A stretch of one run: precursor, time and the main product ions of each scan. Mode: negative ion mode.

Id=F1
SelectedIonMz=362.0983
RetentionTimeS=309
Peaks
    59.0126 <67>
    61.9854 <33>
    72.0075 <33>
    79.9573 <33>
    123.0027 <33>
    124.0069 <33>
    154.0418 <67>
    200.0493 <67>
    236.8595 <67>
    290.0979 <100>
$$$$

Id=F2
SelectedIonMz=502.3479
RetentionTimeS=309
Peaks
    45.9937 <8>
    61.9865 <100>
    72.9923 <8>
    84.0522 <8>
    86.0336 <8>
    106.9842 <9>
    113.0283 <9>
    124.0084 <19>
    292.1624 <9>
    467.1571 <9>
$$$$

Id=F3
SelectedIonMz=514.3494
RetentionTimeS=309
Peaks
    61.9888 <100>
    452.3327 <13>
$$$$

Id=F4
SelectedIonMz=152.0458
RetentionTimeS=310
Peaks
    79.9585 <100>
$$$$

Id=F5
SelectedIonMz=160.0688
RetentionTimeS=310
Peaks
    41.9987 <100>
    43.0185 <29>
    44.0141 <29>
    55.0212 <29>
    58.0300 <67>
    59.0179 <33>
    60.0230 <33>
    61.9899 <67>
    79.9548 <67>
    101.0257 <100>
$$$$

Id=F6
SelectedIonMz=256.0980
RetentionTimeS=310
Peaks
    79.9573 <26>
    80.9645 <6>
    106.9784 <4>
    124.0037 <32>
    136.0018 <4>
    152.0373 <100>
    166.0181 <8>
    220.1378 <4>
$$$$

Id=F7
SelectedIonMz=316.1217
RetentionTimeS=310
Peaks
    152.0373 <100>
$$$$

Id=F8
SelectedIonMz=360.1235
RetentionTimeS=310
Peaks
    60.0154 <11>
    61.9899 <21>
    78.9564 <42>
    79.9560 <21>
    124.0037 <21>
    153.0005 <21>
    171.0073 <100>
    198.0350 <21>
    268.0579 <32>
    338.2176 <21>
$$$$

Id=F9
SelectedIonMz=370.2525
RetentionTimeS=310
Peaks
    42.0005 <15>
    61.9877 <15>
    83.0489 <30>
    98.0618 <10>
    127.0360 <10>
    224.1720 <15>
    225.1599 <15>
    243.1709 <100>
    308.2334 <20>
    353.2018 <41>
$$$$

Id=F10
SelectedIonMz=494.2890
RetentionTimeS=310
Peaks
    61.9843 <6>
    124.0069 <100>
    370.2311 <9>
$$$$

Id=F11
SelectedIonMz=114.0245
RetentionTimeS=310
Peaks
    50.0061 <67>
    67.9023 <29>
    68.0147 <100>
    81.9550 <29>
$$$$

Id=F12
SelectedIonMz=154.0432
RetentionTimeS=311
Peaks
    66.0119 <29>
    79.9548 <100>
    80.9708 <29>
    81.9512 <67>
    93.0468 <29>
    94.9830 <29>
    127.0233 <29>
$$$$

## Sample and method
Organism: Haliotis discus hannai
Mass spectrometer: ABI Sciex 5600 TripleTOF
Preparation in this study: Hepatopancreas of three pooled abalones ground in liquid nitrogen, extracted with methanol:acetonitrile:water 2:2:1, dried and reconstituted; HILIC UHPLC (BEH Amide) on TripleTOF 6600, positive and negative mode.
This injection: method: negative ion mode, HILIC; acclimation: 30 °C for 62 days; treatment: 31 °C acute heat for 3 hours; material: hepatopancreas; heat exposure: group H exposure to 31°C for 3hours
Dataset: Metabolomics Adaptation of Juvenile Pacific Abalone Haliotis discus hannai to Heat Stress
